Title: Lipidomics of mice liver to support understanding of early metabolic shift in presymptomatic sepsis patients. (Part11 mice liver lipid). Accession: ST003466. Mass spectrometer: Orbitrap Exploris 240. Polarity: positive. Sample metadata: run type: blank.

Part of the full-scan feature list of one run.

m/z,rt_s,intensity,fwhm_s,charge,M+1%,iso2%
764.569,797,8.1e5,10,-,-,-
756.560,797,7.6e5,9,1,48,-
769.568,797,7.6e5,7,1,65,-
819.603,797,7.6e5,11,-,-,-
850.625,797,7.3e5,5,-,-,-
766.234,797,7.0e5,9,3,84,-
792.459,797,6.8e5,8,-,-,-
819.854,797,6.6e5,3,-,-,-
780.795,797,6.5e5,4,-,-,-
782.577,797,6.2e5,9,2,61,-
745.217,797,6.2e5,3,-,-,-
830.610,797,6.2e5,12,-,-,-
799.465,797,6.0e5,6,-,-,-
805.096,797,6.0e5,8,2,84,-
798.588,797,5.7e5,7,-,-,-
779.698,797,5.5e5,10,-,-,-
798.476,797,5.5e5,6,-,-,-
781.453,797,5.4e5,7,-,-,-
753.558,797,5.2e5,10,-,-,-
751.776,797,5.1e5,8,-,-,-
817.725,797,5.0e5,7,-,-,-
769.458,797,4.9e5,5,-,-,-
817.980,797,4.9e5,10,-,-,-
797.713,797,4.9e5,7,-,-,-
792.087,797,4.8e5,8,2,134,-
783.328,797,4.7e5,9,-,-,-
814.348,797,4.7e5,6,-,-,-
777.691,797,4.6e5,10,2,59,-
843.496,797,4.6e5,5,-,-,-
825.231,797,4.5e5,9,-,-,-
852.500,797,4.4e5,9,-,-,-
771.235,797,4.2e5,7,-,-,-
863.635,797,3.9e5,10,-,-,-
776.128,797,3.9e5,5,-,-,-
797.965,797,3.9e5,9,-,-,-
749.552,797,3.8e5,14,-,-,-
769.346,797,3.7e5,5,3,138,-
865.635,797,3.6e5,7,-,-,-
1155.106,797,3.5e5,8,-,-,-
835.990,797,3.3e5,4,-,-,-
855.877,797,3.2e5,7,-,-,-
732.428,797,3.2e5,5,-,-,-
919.673,797,3.2e5,10,-,-,-
741.992,797,3.2e5,6,-,-,-
848.871,797,3.1e5,5,-,-,-
939.498,797,2.9e5,4,-,-,-
795.706,797,2.8e5,7,2,149,-
361.366,797,2.8e5,14,-,-,-
938.691,797,2.7e5,5,-,-,-
745.330,797,2.6e5,5,-,-,-
452.395,797,2.6e5,20,-,-,-
764.940,797,2.4e5,4,-,-,-
787.134,798,7.5e5,5,-,-,-
779.574,798,7.3e5,9,-,-,-
845.244,798,7.1e5,7,-,-,-
790.464,798,6.8e5,10,-,-,-
799.714,798,6.5e5,5,-,-,-
839.866,798,6.2e5,5,-,-,-
764.453,798,6.2e5,6,-,-,-
758.114,798,6.1e5,5,-,-,-
780.575,798,6.0e5,7,3,76,-
771.013,798,5.8e5,7,-,-,-
804.970,798,5.8e5,7,-,-,-
793.694,798,5.7e5,5,-,-,-
758.225,798,5.6e5,12,-,-,-
927.689,798,5.6e5,9,-,-,-
775.909,798,5.3e5,7,-,-,-
825.106,798,5.2e5,9,-,-,-
794.209,798,5.1e5,8,-,-,-
803.092,798,5.0e5,7,-,-,-
785.204,798,4.9e5,7,-,-,-
783.452,798,4.8e5,9,-,-,-
861.632,798,4.8e5,10,-,-,-
805.037,798,4.8e5,7,-,-,-
850.497,798,4.8e5,5,-,-,-
808.847,798,4.7e5,9,-,-,-
792.332,798,4.7e5,9,-,-,-
761.447,798,4.7e5,5,-,-,-
787.025,798,4.7e5,7,-,-,-
1067.789,798,4.5e5,7,-,-,-
846.997,798,4.5e5,6,-,-,-
764.896,798,4.4e5,8,-,-,-
810.472,798,4.4e5,7,-,-,-
793.960,798,4.3e5,7,-,-,-
890.652,798,4.2e5,10,-,-,-
1154.854,798,4.1e5,8,-,-,-
806.968,798,4.1e5,7,-,-,-
810.844,798,4.1e5,8,-,-,-
832.235,798,4.0e5,5,2,97,-
753.445,798,4.0e5,7,-,-,-
824.983,798,3.8e5,7,-,-,-
792.029,798,3.8e5,7,-,-,-
864.889,798,3.7e5,6,-,-,-
785.800,798,3.7e5,5,-,-,-
859.508,798,3.6e5,6,-,-,-
850.749,798,3.6e5,4,-,-,-
747.106,798,3.4e5,7,-,-,-
784.954,798,3.4e5,5,-,-,-
725.537,798,3.4e5,4,-,-,-
904.671,798,3.4e5,10,-,-,-
765.187,798,3.3e5,12,-,-,-
916.285,798,3.3e5,3,-,-,-
745.051,798,3.2e5,12,-,-,-
801.090,798,3.2e5,14,-,-,-
927.891,798,2.9e5,5,-,-,-
736.988,798,2.7e5,8,-,-,-
772.570,799,8.6e5,8,-,-,-
806.596,799,7.5e5,7,2,60,-
723.532,799,7.3e5,66,-,-,-
795.256,799,7.0e5,7,3,90,-
754.778,799,6.7e5,7,-,-,-
784.022,799,6.6e5,5,-,-,-
766.120,799,6.5e5,4,-,-,-
799.590,799,6.4e5,12,-,-,-
839.619,799,6.3e5,12,1,63,-
837.990,799,6.0e5,5,-,-,-
764.343,799,6.0e5,4,-,-,-
737.216,799,5.5e5,9,-,-,-
787.246,799,5.4e5,6,3,86,-
777.459,799,5.4e5,6,-,-,-
800.253,799,5.2e5,5,-,-,-
786.955,799,5.1e5,7,-,-,-
758.004,799,5.1e5,7,3,69,-
772.454,799,5.0e5,9,-,-,-
1183.875,799,5.0e5,5,-,-,-
759.672,799,4.9e5,9,-,-,-
754.890,799,4.8e5,10,-,-,-
743.438,799,4.7e5,6,-,-,-
768.693,799,4.7e5,9,-,-,-
826.608,799,4.6e5,6,-,-,-
939.099,799,4.6e5,8,-,-,-
795.139,799,4.5e5,5,3,112,-
785.917,799,4.5e5,7,1,80,-
834.366,799,4.4e5,6,-,-,-
821.108,799,4.3e5,9,2,145,-
767.899,799,4.3e5,8,-,-,-
927.489,799,4.3e5,8,-,-,-
805.261,799,4.2e5,5,-,-,-
939.301,799,4.2e5,5,-,-,-
788.913,799,4.2e5,8,-,-,-
761.227,799,4.1e5,9,3,178,-
796.918,799,4.1e5,5,-,-,-
786.702,799,4.0e5,11,-,-,-
812.349,799,3.9e5,9,-,-,-
1169.614,799,3.6e5,7,-,-,-
806.482,799,3.6e5,8,-,-,-
368.425,799,3.5e5,26,-,-,-
837.739,799,3.5e5,8,2,98,-
812.223,799,3.4e5,6,-,-,-
793.802,799,3.3e5,5,-,-,-
839.742,799,3.3e5,10,-,-,-
788.690,799,3.2e5,7,-,-,-
843.118,799,3.2e5,7,2,146,-
1053.279,799,3.2e5,14,-,-,-
1009.746,799,3.0e5,14,-,-,-
770.786,799,2.7e5,6,3,184,-
921.677,799,2.7e5,3,-,-,-
202.078,799,1.4e6,20,-,-,-
788.582,799,1.1e6,7,-,-,-
790.583,799,9.9e5,7,-,-,-
759.563,799,9.6e5,13,-,-,-
950.703,799,9.3e5,3,1,28,-
743.548,799,8.1e5,9,-,-,-
777.574,799,7.7e5,7,-,-,-
819.482,799,7.6e5,8,-,-,-
848.624,799,6.9e5,4,-,-,-
774.237,799,6.6e5,5,-,-,-
828.608,799,6.3e5,7,-,-,-
785.466,799,5.9e5,6,-,-,-
749.887,799,5.7e5,8,-,-,-
792.139,799,5.5e5,4,-,-,-
950.907,799,5.4e5,5,-,-,-
859.630,799,5.3e5,9,-,-,-
826.859,799,5.1e5,4,-,-,-
741.881,799,5.0e5,8,-,-,-
854.128,799,5.0e5,9,-,-,-
813.042,799,4.8e5,6,-,-,-
821.355,799,4.8e5,8,-,-,-
785.078,799,4.8e5,10,2,155,-
808.151,799,4.8e5,3,-,-,-
841.243,799,4.6e5,5,2,95,-
950.504,799,4.6e5,4,-,-,-
812.931,799,4.5e5,5,-,-,-
796.808,799,4.5e5,8,-,-,-
751.446,799,4.5e5,5,-,-,-
783.204,799,4.4e5,9,-,-,-
811.486,799,4.3e5,5,-,-,-
763.009,799,4.3e5,7,-,-,-
793.917,799,4.3e5,11,-,-,-
783.798,799,4.2e5,6,3,83,-
832.113,799,4.1e5,7,-,-,-
770.902,799,4.1e5,8,-,-,-
788.800,799,4.1e5,5,-,-,-
792.210,799,4.0e5,5,-,-,-
766.012,799,4.0e5,5,3,73,-
951.109,799,4.0e5,6,-,-,-
795.962,799,3.9e5,10,-,-,-
868.764,799,3.9e5,5,-,-,-
857.635,799,3.9e5,17,-,-,-
865.136,799,3.8e5,5,-,-,-
759.450,799,3.7e5,6,3,144,-
774.196,799,3.7e5,8,-,-,-
748.217,799,3.7e5,10,3,210,-
1184.376,799,3.5e5,4,-,-,-
856.254,799,3.4e5,5,-,-,-
203.086,799,3.2e5,14,-,-,-
857.754,799,3.1e5,7,-,-,-
861.509,799,3.1e5,5,-,-,-
782.021,799,2.8e5,4,3,207,-
866.762,799,2.6e5,6,-,-,-
610.540,800,1.3e6,4,1,39,-
767.565,800,8.1e5,4,-,-,-
817.605,800,6.8e5,12,-,-,-
774.127,800,6.1e5,5,-,-,-
835.618,800,6.1e5,4,-,-,-
782.244,800,5.9e5,5,-,-,-
605.585,800,5.9e5,3,-,-,-
778.910,800,5.8e5,5,-,-,-
808.475,800,5.7e5,5,-,-,-
783.577,800,5.6e5,14,3,95,-
751.556,800,5.4e5,12,-,-,-
782.131,800,5.4e5,5,-,-,-
775.684,800,5.4e5,7,3,83,-
772.680,800,5.4e5,7,-,-,-
868.640,800,5.2e5,7,-,-,-
801.470,800,5.2e5,8,-,-,-
834.116,800,5.1e5,10,-,-,-
779.019,800,5.1e5,7,-,-,-
774.015,800,4.9e5,3,3,79,-
626.514,800,4.9e5,3,-,-,-
815.850,800,4.8e5,4,-,-,-
875.648,800,4.8e5,11,2,60,-
779.129,800,4.5e5,8,3,111,-
791.916,800,4.3e5,7,-,-,-
776.241,800,4.3e5,9,1,71,-
798.698,800,4.3e5,5,-,-,-
810.347,800,4.2e5,5,-,-,-
848.747,800,4.1e5,7,-,-,-
803.148,800,4.0e5,7,-,-,-
738.658,800,3.7e5,4,-,-,-
796.698,800,3.7e5,6,3,129,-
808.263,800,3.7e5,5,-,-,-
791.696,800,3.7e5,5,-,-,-
846.749,800,3.7e5,7,-,-,-
763.067,800,3.6e5,9,-,-,-
777.355,800,3.6e5,5,-,-,-
746.663,800,3.5e5,5,-,-,-
837.287,800,3.2e5,17,3,143,-
965.712,800,3.2e5,13,-,-,-
743.332,800,2.1e5,6,-,-,-
809.597,801,6.1e5,6,-,-,-
780.685,801,5.6e5,5,-,-,-
767.788,801,5.3e5,5,-,-,-
769.235,801,5.1e5,4,-,-,-
798.259,801,4.7e5,14,-,-,-
962.715,801,4.5e5,3,-,-,-
1169.363,801,4.4e5,7,-,-,-
762.562,801,4.4e5,14,3,138,-
830.488,801,4.4e5,10,-,-,-
824.279,801,4.4e5,6,3,117,-
962.514,801,4.3e5,3,-,-,-
822.607,801,4.2e5,11,-,-,-
809.817,801,4.1e5,6,-,-,-
765.901,801,4.1e5,5,-,-,-
973.720,801,4.1e5,5,-,-,-
785.360,801,4.0e5,5,3,110,-
850.377,801,4.0e5,5,-,-,-
800.037,801,3.9e5,7,-,-,-
835.733,801,3.6e5,3,-,-,-
877.644,801,3.3e5,7,-,-,-
744.884,801,3.3e5,5,-,-,-
811.373,801,3.0e5,5,-,-,-
1198.886,801,2.9e5,7,-,-,-
790.139,801,2.9e5,6,-,-,-
809.706,801,2.9e5,8,-,-,-
1198.136,801,2.9e5,4,-,-,-
773.906,801,2.8e5,7,-,-,-
717.532,801,2.7e5,7,-,-,-
804.595,801,5.5e5,5,3,92,-
793.584,801,5.4e5,10,-,-,-
746.553,801,5.0e5,9,-,-,-
962.316,801,4.5e5,5,-,-,-
846.626,801,4.3e5,14,-,-,-
974.125,801,4.2e5,5,-,-,-
799.806,801,3.8e5,4,-,-,-
811.264,801,3.8e5,3,3,108,-
879.647,801,3.8e5,11,-,-,-
746.444,801,3.6e5,3,-,-,-
1212.895,801,3.6e5,5,2,76,-
974.327,801,3.4e5,5,-,-,-
753.221,801,3.4e5,12,-,-,-
821.159,801,3.1e5,3,-,-,-
803.036,801,2.9e5,5,-,-,-
770.681,801,2.7e5,5,-,-,-
868.513,801,2.7e5,5,-,-,-
850.250,801,2.4e5,6,-,-,-
775.573,802,6.2e5,8,-,-,-
565.567,802,5.7e5,14,1,42,-
985.731,802,5.2e5,5,-,-,-
638.656,802,5.0e5,13,-,-,-
1227.655,802,3.5e5,5,-,-,-
812.099,802,3.4e5,7,-,-,-
973.923,802,3.0e5,8,-,-,-
800.590,802,2.5e5,4,-,-,-
897.662,802,2.4e5,7,-,-,-
814.940,802,2.3e5,4,-,-,-
813.602,802,2.3e5,4,-,-,-
997.341,803,4.8e5,5,-,-,-
997.141,803,4.3e5,5,-,-,-
843.963,803,3.4e5,3,-,-,-
1227.406,803,3.4e5,4,-,-,-
338.342,803,3.4e5,30,-,-,-
804.489,803,2.8e5,8,-,-,-
759.226,803,2.7e5,3,-,-,-
778.801,803,2.6e5,5,-,-,-
824.448,803,2.5e5,5,-,-,-
788.476,803,2.5e5,7,-,-,-
813.852,803,2.4e5,4,-,-,-
825.608,803,2.2e5,4,-,-,-
1008.747,803,4.8e5,5,-,-,-
1008.950,803,4.2e5,5,-,-,-
833.616,803,3.3e5,5,-,-,-
985.933,803,3.3e5,5,-,-,-
985.334,803,3.1e5,3,-,-,-
986.133,803,2.9e5,4,-,-,-
725.688,803,2.6e5,4,-,-,-
1256.432,803,2.2e5,3,2,116,-
1270.938,804,3.0e5,4,-,-,-
1241.667,804,2.8e5,5,2,137,-
725.831,804,2.5e5,6,-,-,-
1008.546,804,2.4e5,4,-,-,-
710.518,804,2.4e5,52,-,-,-
733.547,804,2.3e5,4,-,-,-
1020.960,804,2.2e5,3,-,-,-
1032.366,805,3.0e5,4,-,-,-
1043.775,805,3.9e5,5,-,-,-
1020.760,805,3.3e5,5,-,-,-
872.647,805,2.9e5,11,3,81,-
853.302,805,2.6e5,5,3,179,-
1032.166,806,4.1e5,5,-,-,-
1055.383,806,3.5e5,5,-,-,-
1043.573,806,3.3e5,5,-,-,-
1055.583,806,3.3e5,6,-,-,-
882.491,806,2.6e5,5,-,-,-
1031.765,806,2.3e5,5,-,-,-
1078.399,807,3.3e5,5,-,-,-
1031.966,807,3.1e5,7,-,-,-
862.973,807,2.9e5,5,-,-,-
1078.801,807,2.6e5,5,-,-,-
1314.470,807,2.3e5,5,-,-,-
758.855,807,2.3e5,5,-,-,-
767.147,807,2.1e5,3,-,-,-
1067.194,807,2.9e5,5,-,-,-
1055.183,807,2.7e5,5,-,-,-
1043.976,807,2.5e5,5,-,-,-
775.868,807,2.3e5,7,-,-,-
767.289,807,2.3e5,5,-,-,-
1343.742,807,2.2e5,4,-,-,-
1066.993,808,2.9e5,5,-,-,-
1101.817,808,2.7e5,5,-,-,-
1090.409,808,2.6e5,5,-,-,-
1090.208,808,2.6e5,4,-,-,-
901.670,808,2.5e5,5,-,-,-
1090.007,808,2.5e5,5,-,-,-
1066.789,809,3.2e5,8,-,-,-
1078.601,809,3.0e5,5,-,-,-
921.186,809,2.4e5,5,-,-,-
783.873,809,2.4e5,4,-,-,-
891.831,809,2.1e5,5,2,94,-
1124.833,809,2.9e5,5,-,-,-
792.306,809,2.9e5,3,-,-,-
1102.017,809,2.5e5,5,-,-,-
1113.425,809,2.5e5,5,-,-,-
808.891,809,2.3e5,4,-,-,-
548.504,810,9.9e5,13,-,-,-
964.781,810,2.7e5,14,1,62,-
1125.033,810,2.7e5,4,-,-,-
590.551,810,2.4e5,13,-,-,-
930.692,810,2.1e5,3,2,71,-
1148.251,811,2.4e5,3,-,-,-
1136.841,811,2.3e5,5,-,-,-
1136.642,811,2.3e5,5,-,-,-
950.207,811,2.2e5,5,-,-,-
569.433,811,7.0e5,14,1,30,-
1159.859,811,2.2e5,5,-,-,-
850.348,812,2.4e5,3,-,-,-
549.507,813,4.0e5,13,-,-,-
576.535,813,3.7e5,14,1,48,-
708.512,816,1.7e6,66,1,47,-
1146.326,816,1.0e6,4,1,102,-
758.222,818,8.0e5,5,1,75,59
746.326,826,7.6e5,4,1,39,17
730.352,826,2.9e5,4,1,30,-
950.801,832,2.2e5,7,1,67,-
699.256,833,3.7e5,7,1,66,31
698.255,834,5.0e5,7,-,-,-
1220.345,835,6.2e5,3,1,119,-
737.546,841,3.9e6,65,-,-,-
685.436,841,9.8e5,61,1,47,15
684.203,841,2.7e5,62,-,-,-
